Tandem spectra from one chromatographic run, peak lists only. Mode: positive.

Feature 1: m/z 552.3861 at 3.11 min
{"peaks": {"229.156": 999, "211.147": 439, "183.149": 319, "70.068": 116, "324.231": 84, "342.239": 56, "86.097": 46, "212.144": 42, "230.157": 41, "184.150": 38, "255.163": 33, "126.055": 30, "145.063": 30, "552.384": 27, "306.219": 24, "262.236": 24, "209.131": 23, "235.990": 23}}

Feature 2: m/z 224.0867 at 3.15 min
{"peaks": {"179.061": 999, "207.054": 562, "180.065": 158, "181.074": 114, "171.053": 80, "197.071": 57, "196.088": 52, "152.049": 51, "153.045": 45, "208.056": 42, "224.084": 31, "154.048": 29, "77.040": 26, "206.073": 24, "169.080": 23}}

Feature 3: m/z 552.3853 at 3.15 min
{"peaks": {"229.155": 999, "211.142": 699, "183.151": 659, "230.159": 229, "70.067": 179, "212.149": 119, "377.150": 79, "130.058": 71, "232.118": 69, "324.232": 69, "128.110": 63, "194.119": 63, "306.216": 63, "226.070": 61, "252.135": 58, "255.163": 58, "308.201": 58, "325.228": 58}}

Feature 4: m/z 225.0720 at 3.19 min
{"peaks": {"179.061": 999, "207.057": 473, "180.063": 194, "152.048": 88, "181.062": 85, "153.044": 67, "182.145": 54, "154.049": 49, "178.044": 46, "129.043": 45, "150.041": 43, "102.036": 40, "170.060": 40, "199.107": 39, "155.063": 36, "185.090": 33, "222.006": 33, "128.053": 31}}

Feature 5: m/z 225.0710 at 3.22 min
{"peaks": {"179.058": 999, "207.056": 441, "180.063": 133, "178.037": 117, "181.042": 97, "208.054": 86, "130.037": 80, "152.046": 73, "128.046": 71, "210.100": 60, "120.047": 47, "178.974": 35}}

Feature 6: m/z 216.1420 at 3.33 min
{"peaks": {"159.065": 999, "160.072": 195, "67.018": 133, "130.065": 116, "120.043": 104, "186.070": 95}}

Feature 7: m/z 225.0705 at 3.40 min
{"peaks": {"179.059": 999, "207.055": 888, "225.067": 170, "152.051": 108, "180.064": 99, "153.049": 60, "130.044": 54, "208.049": 53, "197.075": 50, "170.054": 42, "171.051": 38, "205.059": 30, "181.072": 27, "156.049": 26, "159.073": 26, "172.077": 26, "158.062": 24, "199.098": 24}}

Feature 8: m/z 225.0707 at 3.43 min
{"peaks": {"179.062": 999, "207.056": 401, "152.051": 103, "180.063": 99, "208.059": 69, "225.067": 48, "153.048": 42, "197.071": 23, "171.051": 23}}

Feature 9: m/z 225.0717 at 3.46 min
{"peaks": {"179.062": 999, "207.056": 305, "180.063": 122, "153.046": 64, "208.060": 49, "152.050": 48, "197.072": 34, "171.055": 26, "170.063": 25}}

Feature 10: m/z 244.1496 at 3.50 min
{"peaks": {"159.070": 999, "172.077": 829, "183.066": 516, "158.061": 494, "184.075": 298, "145.047": 202, "163.065": 202, "122.059": 186, "176.080": 175, "196.078": 175, "198.096": 175, "242.163": 175, "160.079": 170, "144.051": 165, "116.051": 154, "156.080": 154, "226.118": 154, "186.086": 149}}

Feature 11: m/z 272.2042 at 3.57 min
{"peaks": {"270.185": 999, "184.076": 861, "159.067": 846, "172.077": 840, "185.085": 472, "132.087": 241, "231.062": 210, "195.035": 185, "165.110": 154, "199.097": 149, "176.055": 133, "186.050": 128, "158.061": 123, "170.077": 97}}

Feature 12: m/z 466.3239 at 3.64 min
{"peaks": {"337.251": 999, "412.282": 711, "227.151": 409, "319.241": 399, "213.163": 390, "338.262": 339, "171.109": 240, "228.144": 224, "413.293": 224, "199.149": 221, "133.098": 194, "225.161": 194, "320.231": 194, "197.131": 162, "145.099": 156, "209.128": 156, "211.143": 154, "161.132": 151}}

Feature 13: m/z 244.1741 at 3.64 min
{"peaks": {"159.067": 999, "172.078": 355, "184.074": 203, "185.090": 171, "242.154": 137, "147.072": 93, "175.065": 89, "186.091": 87, "173.079": 66, "170.085": 59, "215.128": 53, "179.061": 47, "160.075": 46, "100.075": 44, "158.054": 44, "156.081": 38, "176.080": 38, "183.066": 36}}

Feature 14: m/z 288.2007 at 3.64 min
{"peaks": {"186.054": 999, "286.177": 876, "270.189": 842, "159.067": 808, "172.077": 730, "198.091": 539, "175.064": 410, "147.066": 258, "201.113": 258, "160.075": 253, "188.072": 236, "225.123": 185, "162.053": 168, "173.081": 163, "81.069": 157, "130.069": 157, "146.070": 152, "183.075": 152}}

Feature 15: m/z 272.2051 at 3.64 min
{"peaks": {"159.069": 999, "184.077": 919, "185.083": 849, "270.182": 834, "175.060": 310, "172.079": 240, "168.079": 225, "161.081": 210, "203.120": 185, "200.089": 170, "198.088": 145, "173.082": 140, "160.071": 130, "231.178": 125, "158.062": 120, "225.123": 115, "183.127": 95, "186.092": 95}}

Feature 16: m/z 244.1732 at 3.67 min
{"peaks": {"244.171": 999, "159.068": 481, "172.074": 250, "184.077": 157, "242.153": 133, "146.065": 91, "160.073": 87, "130.066": 75, "175.058": 57, "174.060": 53, "145.055": 50, "200.070": 45, "158.054": 37, "173.082": 37, "240.852": 36, "120.047": 27, "168.088": 27, "185.077": 26}}

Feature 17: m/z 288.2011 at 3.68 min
{"peaks": {"286.181": 999, "270.188": 725, "159.067": 679, "198.091": 657, "186.062": 548, "175.065": 365, "188.067": 326, "271.199": 240, "199.107": 234, "241.723": 200, "184.077": 194, "148.072": 188, "268.174": 188, "173.074": 183, "185.090": 183, "187.060": 183, "160.068": 177, "172.069": 177}}

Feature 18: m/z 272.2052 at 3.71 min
{"peaks": {"270.185": 999, "184.077": 798, "159.070": 677, "185.080": 471, "198.090": 344, "168.081": 256, "172.075": 228, "173.081": 193, "186.097": 118, "161.080": 107, "160.068": 96, "158.053": 85, "162.061": 85, "167.073": 85, "174.081": 83, "225.055": 77, "255.020": 69, "175.076": 66}}

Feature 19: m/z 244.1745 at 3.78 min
{"peaks": {"244.171": 999, "159.068": 578, "172.077": 230, "242.153": 128, "184.079": 62, "146.062": 54, "120.047": 53, "160.074": 50, "186.080": 41, "198.098": 39, "185.079": 34, "173.067": 34, "199.088": 34, "171.860": 32, "168.071": 25, "145.074": 24, "161.089": 23, "130.073": 20}}

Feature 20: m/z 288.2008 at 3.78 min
{"peaks": {"288.197": 999, "286.181": 535, "159.068": 407, "270.186": 386, "175.063": 218, "198.090": 208, "158.061": 195, "162.053": 195, "183.066": 176, "186.057": 174, "174.056": 162, "271.186": 157, "176.065": 141, "196.078": 139, "146.063": 120, "199.088": 118, "172.078": 103, "184.070": 86}}

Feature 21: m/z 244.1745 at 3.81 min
{"peaks": {"159.066": 999, "172.077": 336, "242.153": 247, "160.073": 175, "185.085": 155, "184.075": 146, "173.086": 99, "175.062": 74, "146.063": 64, "198.097": 55, "200.106": 54, "186.094": 46, "122.983": 44, "116.051": 43, "130.066": 42, "187.054": 42, "117.056": 41, "168.085": 39}}

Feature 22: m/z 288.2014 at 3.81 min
{"peaks": {"288.197": 999, "270.189": 343, "159.068": 280, "286.181": 262, "175.062": 175, "184.079": 109, "188.063": 106, "162.057": 93, "168.079": 87, "172.076": 74, "214.119": 71, "186.068": 66, "269.163": 55, "271.183": 55, "272.196": 55, "120.047": 54, "174.052": 52, "200.115": 52}}

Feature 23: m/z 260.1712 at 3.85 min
{"peaks": {"175.063": 999, "159.068": 760, "172.074": 282, "186.090": 261, "147.068": 250, "188.070": 250, "176.066": 209, "146.061": 186, "158.060": 179, "162.056": 170, "160.072": 136, "130.064": 76, "189.076": 60, "144.044": 52, "173.082": 50, "258.154": 46, "187.093": 43, "133.053": 42}}

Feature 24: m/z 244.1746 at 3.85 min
{"peaks": {"159.069": 999, "184.077": 306, "172.074": 296, "160.073": 273, "242.153": 247, "185.083": 149, "175.061": 120, "173.079": 83, "186.059": 79, "158.057": 66, "213.076": 62, "106.033": 58, "89.042": 48, "68.013": 45, "188.067": 41, "170.068": 37, "161.074": 36, "214.091": 32}}

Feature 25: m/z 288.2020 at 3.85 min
{"peaks": {"270.187": 999, "159.070": 482, "271.186": 299, "286.179": 275, "172.077": 234, "198.091": 156, "175.061": 139, "199.098": 122, "188.068": 103, "184.079": 94, "272.197": 75, "186.085": 67, "160.075": 65, "185.076": 54, "147.065": 48, "158.061": 42, "146.058": 40, "173.081": 36}}

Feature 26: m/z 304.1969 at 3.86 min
{"peaks": {"286.180": 999, "284.161": 189, "175.067": 143, "159.073": 135, "176.072": 135, "201.117": 105, "160.071": 97, "172.069": 94, "302.177": 94, "184.074": 92, "287.187": 92, "146.055": 89, "200.061": 86, "183.057": 83, "186.057": 83, "222.082": 78, "147.073": 73, "211.090": 73}}

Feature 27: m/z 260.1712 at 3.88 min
{"peaks": {"175.063": 999, "159.068": 672, "186.091": 316, "172.075": 273, "188.072": 229, "147.069": 203, "176.066": 184, "146.060": 176, "158.060": 159, "162.057": 150, "160.072": 147, "258.151": 111, "189.077": 88, "198.094": 82, "184.075": 74, "173.081": 73, "130.066": 60, "144.044": 56}}

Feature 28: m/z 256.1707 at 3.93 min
{"peaks": {"184.077": 999, "198.091": 774, "183.068": 769, "172.071": 620, "162.053": 500, "186.052": 495, "159.069": 483, "175.062": 459, "188.069": 407, "185.078": 330, "174.058": 282, "146.055": 274, "256.170": 250, "158.055": 246, "173.082": 238, "212.104": 234, "199.101": 201, "154.066": 161}}

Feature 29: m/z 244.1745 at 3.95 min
{"peaks": {"244.171": 999, "159.069": 547, "172.076": 204, "184.077": 170, "242.154": 117, "185.081": 114, "160.071": 94, "173.080": 44, "186.087": 41, "168.081": 32, "130.067": 31, "158.059": 28, "175.069": 16, "198.092": 14, "174.084": 13, "187.097": 12}}

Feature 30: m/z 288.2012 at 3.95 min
{"peaks": {"288.197": 999, "286.183": 399, "159.067": 193, "175.061": 191, "162.052": 165, "198.091": 107, "172.076": 95, "184.075": 65, "197.082": 62, "176.063": 57, "186.060": 57, "188.073": 54, "270.183": 49, "174.058": 36, "145.055": 35, "185.084": 35, "202.086": 35, "146.063": 33}}

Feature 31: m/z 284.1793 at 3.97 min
{"peaks": {"186.057": 999, "185.081": 653, "172.078": 630, "184.079": 584, "240.140": 530, "159.070": 438, "284.180": 430, "175.065": 423, "187.055": 369, "202.087": 292, "160.075": 277, "146.059": 254, "212.101": 254, "144.044": 246, "201.081": 246, "225.123": 246, "266.153": 238, "162.049": 230}}

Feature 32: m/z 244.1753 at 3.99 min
{"peaks": {"159.069": 999, "172.077": 430, "160.072": 271, "173.083": 136, "130.067": 68, "158.060": 59, "186.061": 49, "184.075": 42, "120.046": 36, "145.051": 34, "146.058": 27, "174.092": 24, "185.082": 20}}

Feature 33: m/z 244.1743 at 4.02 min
{"peaks": {"159.068": 999, "172.075": 331, "160.074": 248, "173.085": 167, "174.081": 120, "185.078": 111, "91.050": 106, "186.058": 103, "175.067": 100, "200.061": 97, "128.046": 72, "158.054": 72, "233.062": 56, "159.983": 53}}

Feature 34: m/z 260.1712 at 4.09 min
{"peaks": {"175.064": 999, "159.069": 278, "147.068": 237, "188.070": 198, "172.076": 142, "146.059": 127, "176.067": 104, "186.087": 103, "162.056": 70, "158.059": 59, "160.069": 53, "189.076": 41, "174.056": 40, "258.154": 40, "202.086": 30, "130.066": 30, "173.080": 24, "148.071": 24}}

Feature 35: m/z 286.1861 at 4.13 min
{"peaks": {"159.067": 999, "184.074": 688, "198.090": 603, "175.063": 532, "172.078": 530, "183.067": 392, "185.083": 342, "158.062": 276, "174.058": 261, "162.054": 250, "146.058": 240, "188.067": 221, "202.085": 201, "200.073": 178, "186.074": 142, "160.078": 136, "199.090": 129, "240.131": 129}}

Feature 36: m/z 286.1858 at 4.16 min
{"peaks": {"184.075": 999, "159.068": 930, "198.092": 756, "186.061": 736, "175.063": 570, "188.070": 484, "174.056": 383, "172.080": 352, "158.061": 279, "162.056": 245, "183.067": 216, "201.074": 207, "160.076": 203, "270.188": 172, "185.081": 140, "147.070": 138, "214.125": 138, "176.076": 129}}

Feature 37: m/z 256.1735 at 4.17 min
{"peaks": {"186.056": 999, "175.060": 601, "188.069": 224, "200.067": 191, "174.054": 169, "172.082": 159, "130.066": 154, "184.070": 154, "198.091": 152, "146.061": 150, "187.061": 142, "159.075": 133, "202.083": 133, "154.057": 121, "118.065": 80, "226.118": 80, "211.081": 77, "160.071": 72}}

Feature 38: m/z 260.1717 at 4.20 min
{"peaks": {"175.064": 999, "147.069": 196, "188.072": 172, "146.061": 151, "176.068": 116, "189.077": 52, "174.056": 26, "130.066": 25}}

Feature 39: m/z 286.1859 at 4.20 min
{"peaks": {"159.070": 999, "184.076": 690, "198.092": 683, "183.068": 606, "175.062": 547, "186.062": 493, "172.075": 447, "199.095": 365, "147.066": 302, "162.056": 288, "240.144": 284, "156.079": 270, "188.072": 238, "158.060": 232, "176.066": 232, "185.083": 207, "146.058": 200, "212.108": 197}}

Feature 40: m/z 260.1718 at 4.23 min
{"peaks": {"175.065": 999, "188.071": 156, "147.069": 152, "146.061": 124, "176.067": 113, "189.077": 48, "258.180": 30, "174.055": 23, "130.067": 20}}

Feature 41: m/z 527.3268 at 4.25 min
{"peaks": {"270.186": 999, "272.197": 223, "271.183": 110, "313.164": 99, "211.138": 81, "197.061": 78, "202.103": 78, "314.141": 75, "259.139": 72, "274.198": 72, "527.332": 72, "357.197": 70, "258.145": 59, "168.022": 56, "298.217": 54, "129.993": 51, "260.169": 40}}

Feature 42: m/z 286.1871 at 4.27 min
{"peaks": {"198.094": 999, "184.075": 969, "159.068": 778, "175.061": 478, "158.059": 417, "172.076": 389, "162.055": 336, "199.095": 305, "188.070": 289, "183.067": 250, "185.079": 242, "212.107": 226, "284.202": 220, "174.055": 202, "201.076": 179, "173.080": 136, "160.075": 129, "226.123": 124}}

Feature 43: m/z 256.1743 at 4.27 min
{"peaks": {"186.058": 999, "159.067": 955, "175.064": 532, "185.086": 273, "172.078": 266, "184.074": 226, "174.058": 179, "147.071": 156, "146.057": 133, "160.069": 133, "200.061": 110, "158.061": 61, "198.091": 53, "188.069": 49, "168.079": 46, "155.079": 44, "187.082": 44, "159.007": 30}}

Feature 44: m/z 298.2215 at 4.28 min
{"peaks": {"298.219": 999, "172.075": 727, "159.068": 354, "296.204": 171, "184.085": 119, "186.080": 101, "228.106": 99, "239.094": 92, "189.077": 89, "198.091": 87, "173.080": 82, "175.058": 82, "176.072": 74, "160.066": 72, "212.110": 69, "146.062": 67, "188.076": 67, "200.087": 62}}

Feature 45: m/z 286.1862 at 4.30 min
{"peaks": {"198.093": 999, "184.076": 776, "159.068": 688, "175.063": 389, "158.062": 348, "172.075": 342, "186.080": 329, "183.070": 274, "162.055": 233, "284.199": 222, "188.069": 214, "200.073": 206, "144.047": 173, "185.084": 164, "160.075": 155, "176.071": 152, "174.055": 149, "202.083": 143}}

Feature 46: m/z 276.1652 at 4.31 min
{"peaks": {"175.063": 999, "274.182": 922, "159.066": 317, "188.070": 249, "202.087": 213, "146.063": 167, "176.066": 148, "147.069": 138, "273.206": 130, "162.055": 120, "186.089": 75, "172.072": 72, "174.057": 68, "189.084": 68, "160.072": 58, "173.079": 56, "161.077": 53, "178.050": 52}}

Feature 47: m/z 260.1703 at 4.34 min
{"peaks": {"175.063": 999, "186.056": 817, "258.149": 565, "188.071": 270, "187.057": 249, "147.068": 230, "146.060": 204, "176.068": 195, "200.068": 124, "174.056": 68, "189.076": 66, "202.088": 54, "130.066": 47, "148.071": 39, "201.078": 34, "177.067": 32, "216.101": 26, "190.085": 26}}

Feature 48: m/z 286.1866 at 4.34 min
{"peaks": {"159.068": 999, "198.093": 859, "184.076": 538, "172.076": 489, "175.062": 413, "158.060": 265, "160.073": 259, "183.068": 240, "162.055": 239, "284.201": 224, "199.096": 197, "188.071": 157, "173.081": 139, "146.060": 134, "212.105": 131, "176.070": 110, "171.067": 103, "185.081": 99}}

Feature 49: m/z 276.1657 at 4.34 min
{"peaks": {"175.064": 999, "274.185": 862, "276.162": 255, "273.203": 234, "188.073": 185, "159.068": 179, "202.089": 137, "147.068": 119, "172.076": 109, "189.079": 107, "146.060": 100, "173.082": 92, "176.066": 81, "160.070": 73, "200.103": 55, "162.057": 51, "177.068": 45, "158.059": 45}}

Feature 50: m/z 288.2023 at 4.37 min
{"peaks": {"159.068": 999, "286.181": 966, "172.075": 412, "198.092": 407, "175.063": 392, "184.075": 378, "162.055": 299, "158.060": 296, "186.082": 289, "160.072": 210, "185.083": 191, "183.068": 157, "188.072": 140, "130.066": 130, "173.082": 130, "199.098": 123, "212.110": 119, "146.058": 99}}

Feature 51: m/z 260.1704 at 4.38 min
{"peaks": {"175.064": 999, "186.056": 523, "258.149": 451, "147.067": 322, "176.071": 228, "188.070": 196, "146.062": 127, "189.076": 100, "187.058": 62, "133.055": 41, "201.077": 41, "202.085": 38, "158.063": 30, "148.069": 29, "200.077": 29, "130.068": 26, "202.158": 24, "161.089": 20}}

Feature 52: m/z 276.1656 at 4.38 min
{"peaks": {"274.186": 999, "175.063": 573, "273.201": 372, "172.075": 174, "189.076": 149, "188.071": 149, "160.072": 126, "159.069": 125, "146.062": 115, "161.079": 115, "174.079": 103, "147.076": 101, "276.165": 75, "173.077": 66, "162.053": 61, "176.066": 56, "202.083": 47, "148.072": 44}}

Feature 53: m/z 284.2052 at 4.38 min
{"peaks": {"184.076": 999, "198.092": 896, "159.068": 724, "158.059": 480, "175.063": 446, "186.059": 382, "172.076": 357, "183.066": 357, "240.137": 316, "146.060": 302, "162.057": 270, "212.105": 254, "174.055": 219, "226.123": 219, "185.083": 218, "188.073": 216, "160.071": 197, "199.095": 168}}

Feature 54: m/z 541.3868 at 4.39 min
{"peaks": {"270.184": 999, "272.201": 491, "271.192": 240, "273.206": 135, "286.179": 56, "185.090": 49, "275.043": 36, "369.051": 34, "168.079": 31, "277.161": 28, "183.049": 25, "274.196": 25, "242.050": 24, "339.169": 22}}

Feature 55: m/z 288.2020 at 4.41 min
{"peaks": {"159.069": 999, "286.181": 648, "175.064": 483, "186.089": 345, "172.076": 332, "198.092": 279, "158.062": 239, "162.057": 226, "184.074": 226, "160.071": 170, "183.068": 131, "188.071": 116, "147.068": 108, "185.081": 94, "176.068": 92, "174.058": 79, "144.046": 74, "200.099": 72}}

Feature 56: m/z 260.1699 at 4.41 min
{"peaks": {"175.063": 999, "186.055": 409, "147.067": 154, "258.150": 152, "188.071": 145, "146.061": 144, "187.056": 106, "176.070": 82, "133.050": 73, "202.087": 61, "189.074": 51, "174.051": 46, "148.064": 32, "104.048": 30, "120.075": 25, "105.078": 25, "122.066": 24, "128.053": 22}}

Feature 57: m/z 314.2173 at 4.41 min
{"peaks": {"159.066": 999, "184.081": 520, "188.074": 407, "160.079": 238, "298.220": 222, "175.070": 165, "238.123": 153, "185.081": 145, "172.086": 141, "124.992": 137, "230.113": 137, "197.079": 133, "209.085": 133, "146.063": 129, "177.063": 129, "312.190": 129, "296.200": 125, "296.316": 121}}

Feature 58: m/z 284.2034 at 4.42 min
{"peaks": {"184.076": 999, "198.092": 878, "159.068": 652, "175.062": 402, "284.200": 390, "172.077": 386, "158.060": 354, "186.059": 334, "188.069": 307, "146.056": 265, "183.067": 237, "160.075": 211, "212.105": 209, "185.082": 180, "162.055": 176, "240.137": 159, "226.124": 140, "174.053": 118}}

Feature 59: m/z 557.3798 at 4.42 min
{"peaks": {"270.185": 999, "288.194": 450, "286.175": 308, "272.202": 285, "271.193": 73, "273.198": 49, "289.197": 47, "285.198": 45, "160.071": 43, "290.204": 42, "198.110": 35, "358.982": 35, "287.798": 34, "292.161": 31, "554.356": 31, "298.211": 28, "172.074": 27, "284.198": 26}}

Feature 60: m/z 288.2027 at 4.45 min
{"peaks": {"286.182": 999, "159.069": 892, "198.092": 582, "184.076": 387, "172.076": 339, "175.062": 284, "158.061": 254, "162.056": 228, "186.084": 204, "160.074": 171, "183.068": 146, "185.082": 106, "199.095": 100, "146.061": 99, "212.107": 99, "176.070": 89, "188.071": 88, "156.078": 74}}

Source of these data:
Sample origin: Pseudomonas aeruginosa
Acquired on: microTOF LC
Extract: ethyl acetate/methanol
Strain: PA14
Genotype: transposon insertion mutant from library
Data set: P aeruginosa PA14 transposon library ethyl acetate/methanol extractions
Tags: proteomics
